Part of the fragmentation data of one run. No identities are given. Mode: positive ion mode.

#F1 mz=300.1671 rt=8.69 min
M/Z:
69.072,81.069,82.071,97.065,99.045,107.084,109.064,119.086,121.102,127.075,135.117,139.074,159.114,160.121,163.072,163.115,177.125,178.132,187.112,195.141,205.125,223.132
Int.:
0.099,0.160,0.100,1.000,0.142,0.118,0.204,0.094,0.168,0.114,0.240,0.244,0.264,0.088,0.211,0.097,0.815,0.139,0.152,0.202,0.282,0.197

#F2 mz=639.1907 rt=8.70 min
M/Z:
131.045,207.065,208.068,253.081,369.116
Int.:
0.099,1.000,0.117,0.050,0.162

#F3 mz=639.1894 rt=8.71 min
M/Z:
131.050,207.065,208.067,253.086,351.103,369.118
Int.:
0.087,1.000,0.101,0.040,0.040,0.132

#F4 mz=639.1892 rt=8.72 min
M/Z:
131.050,207.065,208.069,253.086,351.105,369.117
Int.:
0.071,1.000,0.115,0.051,0.051,0.139

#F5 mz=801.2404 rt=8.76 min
M/Z:
127.033,137.059,165.054,177.051,179.068,201.032,221.077,225.037,243.043,245.080,245.128,259.094,260.105,263.098,339.078,357.085,361.090,379.099,397.113,501.141,619.262,637.195
Int.:
0.106,0.217,0.154,0.117,0.116,0.153,0.140,0.128,0.189,0.296,0.088,1.000,0.107,0.136,0.150,0.107,0.203,0.336,0.194,0.114,0.082,0.106

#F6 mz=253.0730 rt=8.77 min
M/Z:
67.055,77.036,81.069,91.054,95.084,107.082,109.062,119.091,121.097,131.049,132.059,133.102,145.110,147.076,147.119,173.122,177.143
Int.:
0.060,0.054,0.062,0.064,0.048,0.048,0.078,0.152,0.048,1.000,0.149,0.108,0.055,0.048,0.061,0.053,0.052

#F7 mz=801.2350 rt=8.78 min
M/Z:
137.061,165.052,177.055,225.038,243.043,245.083,259.096,260.097,263.089,281.107,339.091,357.102,361.088,379.105,380.102,397.113,399.115,483.138,501.133,502.142,637.177,655.191
Int.:
0.179,0.183,0.100,0.151,0.118,0.262,1.000,0.147,0.366,0.127,0.161,0.096,0.111,0.250,0.081,0.136,0.091,0.097,0.268,0.119,0.168,0.091

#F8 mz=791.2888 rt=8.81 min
M/Z:
149.096,163.040,164.043,167.105,255.078,275.122,293.140,307.082,309.114,311.147,313.157,317.091,449.206,473.176,474.177,491.186,492.203,619.219,620.252,627.225
Int.:
0.217,1.000,0.141,0.428,0.044,0.108,0.181,0.071,0.060,0.116,0.052,0.041,0.041,0.261,0.077,0.243,0.138,0.135,0.053,0.060

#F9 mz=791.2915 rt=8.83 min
M/Z:
149.096,163.038,164.040,167.106,275.125,293.134,309.106,311.151,313.151,473.184,491.192,492.195,619.241
Int.:
0.152,1.000,0.081,0.315,0.048,0.180,0.069,0.097,0.046,0.213,0.184,0.075,0.048

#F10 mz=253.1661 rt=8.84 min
M/Z:
71.047,91.055,93.070,95.084,97.066,99.044,105.071,107.085,109.066,109.097,119.088,121.069,121.099,123.115,131.049,145.099,147.113,159.116,161.097,165.127,175.111,175.141
Int.:
0.247,0.114,0.153,0.117,0.099,0.887,0.309,0.119,0.267,0.104,0.274,0.173,0.108,0.092,1.000,0.094,0.091,0.091,0.156,0.129,0.122,0.105

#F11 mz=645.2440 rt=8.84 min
M/Z:
81.067,121.100,149.096,150.098,163.039,164.042,167.106,168.113,177.051,293.142,311.145,317.071,329.151,473.182,491.194
Int.:
0.098,0.046,0.354,0.047,1.000,0.098,0.173,0.048,0.069,0.045,0.089,0.072,0.043,0.047,0.155

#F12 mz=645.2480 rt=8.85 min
M/Z:
81.070,121.101,149.096,150.096,163.038,167.109,177.055,293.138,311.151,317.062,329.161,473.182,474.177,491.198
Int.:
0.096,0.063,0.227,0.045,1.000,0.199,0.058,0.047,0.054,0.092,0.057,0.060,0.056,0.126

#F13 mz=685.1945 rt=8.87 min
M/Z:
105.033,163.041,164.040,207.066,208.066,249.114,333.088,369.113,531.139
Int.:
0.054,0.146,0.061,1.000,0.169,0.052,0.045,0.078,0.054

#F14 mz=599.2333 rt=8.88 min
M/Z:
81.070,97.030,105.033,121.066,121.098,127.038,131.048,132.053,145.049,149.059,149.097,150.099,167.107,168.109,249.078,253.084,293.135,294.136,311.149,312.148,329.162,330.160
Int.:
0.198,0.081,0.183,0.120,0.069,0.086,0.423,0.070,0.104,0.098,1.000,0.200,0.718,0.122,0.104,0.252,0.239,0.073,0.681,0.170,0.713,0.116

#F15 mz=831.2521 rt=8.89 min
M/Z:
163.039,181.048,207.067,208.066,309.094,333.101,335.113,339.114,353.117,369.120,461.144,462.182,531.152,677.190
Int.:
0.189,0.063,1.000,0.164,0.052,0.067,0.056,0.048,0.123,0.040,0.118,0.062,0.078,0.065

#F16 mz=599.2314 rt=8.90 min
M/Z:
81.070,105.036,121.066,121.101,131.049,139.114,149.057,149.096,150.100,167.107,168.111,253.083,271.110,293.137,311.148,312.157,329.159,330.165
Int.:
0.146,0.075,0.043,0.064,0.274,0.042,0.131,1.000,0.089,0.722,0.083,0.201,0.043,0.153,0.486,0.089,0.385,0.047

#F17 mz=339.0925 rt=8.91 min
M/Z:
73.038,81.034,85.027,145.030,177.056,178.057,260.107,279.080,321.122
Int.:
0.059,0.101,0.083,0.250,1.000,0.118,0.052,0.062,0.056

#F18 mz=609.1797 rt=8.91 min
M/Z:
131.049,177.054,178.059,253.084,321.097,339.105
Int.:
0.110,1.000,0.091,0.048,0.054,0.120

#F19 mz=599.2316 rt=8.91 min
M/Z:
81.069,93.072,105.033,121.068,121.100,131.049,139.109,149.060,149.096,150.103,167.107,168.109,253.086,254.087,271.096,293.136,294.141,311.146,312.152,329.160,330.158
Int.:
0.160,0.044,0.107,0.083,0.097,0.247,0.065,0.115,1.000,0.089,0.719,0.072,0.233,0.066,0.045,0.180,0.049,0.449,0.093,0.314,0.088

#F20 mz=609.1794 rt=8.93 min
M/Z:
105.033,131.050,177.054,178.058,253.086,321.095,339.107
Int.:
0.042,0.114,1.000,0.102,0.042,0.055,0.122

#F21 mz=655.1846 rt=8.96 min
M/Z:
163.039,177.054,178.057
Int.:
0.207,1.000,0.111

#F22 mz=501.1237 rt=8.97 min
M/Z:
145.028,163.039,177.055,178.059
Int.:
0.082,0.324,1.000,0.117

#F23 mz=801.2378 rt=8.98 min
M/Z:
145.030,163.040,177.055,178.059,303.090,309.090,323.112,461.148,501.137,647.193
Int.:
0.041,0.356,1.000,0.097,0.048,0.049,0.084,0.094,0.119,0.057

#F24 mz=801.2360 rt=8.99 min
M/Z:
163.038,177.054,178.059,303.087,323.115,325.093,461.136,501.138,647.186
Int.:
0.355,1.000,0.100,0.043,0.090,0.044,0.093,0.065,0.042

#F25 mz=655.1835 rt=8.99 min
M/Z:
163.040,177.055,178.055,339.105
Int.:
0.146,1.000,0.103,0.058

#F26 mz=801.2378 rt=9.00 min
M/Z:
163.040,177.054,178.057,323.111,461.146,501.138,647.188
Int.:
0.313,1.000,0.125,0.081,0.084,0.074,0.061

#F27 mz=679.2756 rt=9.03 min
M/Z:
97.030,137.098,162.108,167.032,168.037,177.054,178.060,189.048,191.141,192.167,209.145,245.081,291.085,292.087,309.100,309.180
Int.:
0.392,0.106,0.065,0.590,0.082,0.654,0.088,0.053,0.164,0.067,0.093,0.073,1.000,0.177,0.202,0.074

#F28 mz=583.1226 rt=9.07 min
M/Z:
81.033,97.028,105.033,106.039,109.028,123.045,127.039,145.046,149.096,181.156,237.067,249.076,250.080,261.237,317.063,318.080
Int.:
0.087,0.045,0.548,0.070,0.129,0.046,0.097,0.075,0.044,0.045,0.045,0.332,0.054,0.045,1.000,0.117

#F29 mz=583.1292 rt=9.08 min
M/Z:
81.035,97.028,105.034,106.038,109.029,127.038,145.047,249.076,250.080,267.084,317.066,318.070
Int.:
0.046,0.054,0.446,0.043,0.081,0.058,0.054,0.239,0.052,0.068,1.000,0.202

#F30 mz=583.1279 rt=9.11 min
M/Z:
97.029,105.034,106.035,109.029,127.039,145.049,249.076,267.084,317.065,318.069
Int.:
0.051,0.486,0.041,0.070,0.076,0.041,0.267,0.048,1.000,0.167

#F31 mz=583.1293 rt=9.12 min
M/Z:
97.029,105.033,109.028,123.047,127.039,249.075,267.085,317.065,318.067
Int.:
0.047,0.438,0.050,0.045,0.093,0.263,0.069,1.000,0.174

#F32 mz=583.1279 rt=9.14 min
M/Z:
97.028,105.034,109.029,127.038,145.048,249.076,267.086,317.066,318.069
Int.:
0.071,0.484,0.048,0.080,0.057,0.277,0.086,1.000,0.157

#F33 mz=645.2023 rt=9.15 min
M/Z:
75.046,79.053,81.083,93.069,109.049,121.102,139.111,149.093,163.041,165.050,167.107,168.111,177.055,293.129,294.158,309.120,311.140,312.201,317.068,318.067,329.178,359.066
Int.:
0.062,0.060,0.056,0.210,0.061,0.406,0.097,0.198,0.101,0.052,0.356,0.088,0.147,0.076,0.057,0.057,0.087,0.058,1.000,0.154,0.055,0.070

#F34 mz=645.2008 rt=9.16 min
M/Z:
75.044,79.054,93.070,95.086,99.046,107.084,121.102,122.101,139.110,149.095,167.109,168.107,177.054,245.128,275.268,293.144,311.145,311.187,317.068,318.067,329.161,330.161
Int.:
0.189,0.062,0.178,0.051,0.067,0.080,0.686,0.050,0.091,0.351,0.312,0.084,0.092,0.048,0.050,0.124,0.087,0.070,1.000,0.272,0.086,0.052

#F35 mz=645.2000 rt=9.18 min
M/Z:
75.044,81.083,93.070,119.081,121.101,121.155,122.103,139.115,149.096,163.034,167.103,168.105,177.053,178.116,195.062,252.160,293.128,311.145,317.063,318.068,329.172,465.150
Int.:
0.126,0.062,0.313,0.090,0.588,0.063,0.069,0.063,0.257,0.193,0.174,0.071,0.340,0.075,0.150,0.073,0.170,0.105,1.000,0.194,0.144,0.090

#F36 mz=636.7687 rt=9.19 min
M/Z:
83.057,105.036,149.098,177.051,178.055,207.064,208.066,253.079,305.112,306.124,337.107
Int.:
0.090,0.097,0.057,0.277,0.041,1.000,0.050,0.118,0.244,0.045,0.050

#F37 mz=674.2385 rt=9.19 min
M/Z:
131.046,139.034,149.055,177.055,195.055,207.065,208.064,226.081,253.080,265.068,267.076,269.199,272.126,283.064,312.162,369.114,369.181
Int.:
0.108,0.053,0.053,0.176,0.059,1.000,0.152,0.049,0.100,0.050,0.043,0.044,0.047,0.083,0.047,0.078,0.070

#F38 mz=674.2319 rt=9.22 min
M/Z:
143.032,149.061,177.056,179.064,207.065,208.065,209.063,253.080,254.109,283.072,311.114,347.096,369.119
Int.:
0.054,0.044,0.103,0.051,1.000,0.177,0.060,0.071,0.060,0.046,0.045,0.072,0.041

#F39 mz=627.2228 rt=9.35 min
M/Z:
121.099,137.056,145.027,149.056,149.104,163.039,164.040,177.052,189.088,301.080,303.134,303.169,325.116,410.186,411.201,524.259,611.230,627.215
Int.:
0.088,0.115,0.041,0.053,0.044,1.000,0.130,0.061,0.049,0.075,0.063,0.071,0.049,0.041,0.055,0.047,0.041,0.059

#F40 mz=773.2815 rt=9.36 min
M/Z:
121.101,149.091,163.040,164.041,259.093,295.142,303.163,304.205,309.088,327.149,421.175,429.252,447.203,447.240,462.385,473.169,609.246,619.234,627.220
Int.:
0.075,0.108,1.000,0.105,0.052,0.044,0.059,0.046,0.074,0.042,0.048,0.047,0.040,0.061,0.052,0.055,0.042,0.077,0.115

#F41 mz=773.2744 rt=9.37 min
M/Z:
121.102,149.096,163.038,164.042,257.156,303.161,309.092,345.152,435.183,447.192,448.208,473.179,627.242
Int.:
0.073,0.088,1.000,0.125,0.058,0.089,0.045,0.052,0.044,0.121,0.059,0.091,0.062

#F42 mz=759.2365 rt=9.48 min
M/Z:
177.057,179.067,207.066,208.064,369.118,370.123
Int.:
0.079,0.044,1.000,0.118,0.165,0.041

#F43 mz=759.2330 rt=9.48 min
M/Z:
177.055,179.071,207.064,208.069,369.120,370.128
Int.:
0.079,0.101,1.000,0.108,0.161,0.041

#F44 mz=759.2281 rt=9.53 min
M/Z:
177.055,179.070,207.065,208.070,369.118
Int.:
0.104,0.070,1.000,0.092,0.159

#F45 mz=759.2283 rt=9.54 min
M/Z:
177.054,179.071,207.066,208.068,369.120
Int.:
0.082,0.072,1.000,0.118,0.147

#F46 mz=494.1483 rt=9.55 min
M/Z:
105.032,149.100,179.071,180.072,283.097
Int.:
0.141,0.041,1.000,0.114,0.096

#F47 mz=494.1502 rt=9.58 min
M/Z:
105.033,179.070,180.073,283.093
Int.:
0.132,1.000,0.127,0.057

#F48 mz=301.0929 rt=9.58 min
M/Z:
77.038,79.053,105.034,106.037,123.044,179.069,180.076
Int.:
0.047,0.096,1.000,0.109,0.238,0.520,0.051

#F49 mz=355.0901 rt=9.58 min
M/Z:
69.031,71.010,73.025,77.038,85.030,101.020,103.037,105.034,106.036,113.022,123.047,137.065,141.017,159.028,177.054,179.073
Int.:
0.046,0.126,0.114,0.089,0.155,0.099,0.083,1.000,0.125,0.179,0.090,0.047,0.051,0.055,0.198,0.129

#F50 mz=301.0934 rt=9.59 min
M/Z:
77.038,79.056,105.033,106.036,123.042,179.070,180.073
Int.:
0.053,0.110,1.000,0.102,0.271,0.552,0.046

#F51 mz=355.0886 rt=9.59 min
M/Z:
71.013,73.030,85.029,86.029,97.027,105.033,106.036,113.023,123.043,131.036,141.017,149.070,159.023,177.056,179.070
Int.:
0.080,0.105,0.139,0.045,0.059,1.000,0.042,0.150,0.048,0.045,0.064,0.042,0.055,0.083,0.123

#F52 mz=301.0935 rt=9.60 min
M/Z:
77.038,79.054,105.034,106.034,123.043,179.070,180.073
Int.:
0.099,0.103,1.000,0.069,0.232,0.451,0.072

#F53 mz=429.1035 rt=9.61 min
M/Z:
77.038,95.084,105.033,106.034,117.032,163.038,164.041
Int.:
0.052,0.044,0.482,0.051,0.072,1.000,0.132

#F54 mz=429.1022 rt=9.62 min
M/Z:
105.034,106.035,135.046,145.025,161.058,163.038,164.043
Int.:
0.494,0.047,0.053,0.041,0.047,1.000,0.133

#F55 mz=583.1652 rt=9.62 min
M/Z:
105.035,163.040,164.041,165.053,249.074,429.115,430.118
Int.:
0.234,1.000,0.115,0.053,0.054,0.097,0.053

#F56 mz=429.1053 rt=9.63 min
M/Z:
81.066,105.032,106.034,145.027,163.038,164.043
Int.:
0.053,0.562,0.058,0.063,1.000,0.170

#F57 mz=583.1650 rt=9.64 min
M/Z:
105.034,163.039,164.044,429.122,430.124
Int.:
0.244,1.000,0.141,0.127,0.048

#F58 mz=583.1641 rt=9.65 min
M/Z:
105.033,127.051,163.039,164.041,231.065,429.118,429.209,430.123
Int.:
0.214,0.045,1.000,0.126,0.065,0.113,0.043,0.059

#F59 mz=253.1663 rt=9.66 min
M/Z:
69.072,81.070,83.048,91.057,93.069,95.086,97.065,107.087,109.096,119.089,121.068,121.097,123.114,131.049,133.103,135.079,139.108,145.092,149.098,151.108,191.144,209.150
Int.:
0.120,0.137,0.124,0.093,0.261,0.117,0.179,0.137,0.092,0.084,0.161,0.177,0.212,1.000,0.267,0.236,0.139,0.102,0.104,0.221,0.151,0.405

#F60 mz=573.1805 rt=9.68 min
M/Z:
77.030,81.032,103.041,105.037,107.032,123.050,127.041,145.041,149.067,149.105,163.036,167.069,168.076,177.055,185.083,249.081,267.080,267.164,272.086,289.112,290.133,307.122
Int.:
0.071,0.058,0.053,0.115,0.053,0.056,0.070,0.055,0.077,0.071,0.403,1.000,0.092,0.180,0.516,0.137,0.215,0.053,0.073,0.166,0.054,0.141

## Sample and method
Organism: Eremophila pantonii
Instrument: micrOTOF-Q II
Setting: eremean
Phylogenetic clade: h3
Material: leaf extract
Dataset: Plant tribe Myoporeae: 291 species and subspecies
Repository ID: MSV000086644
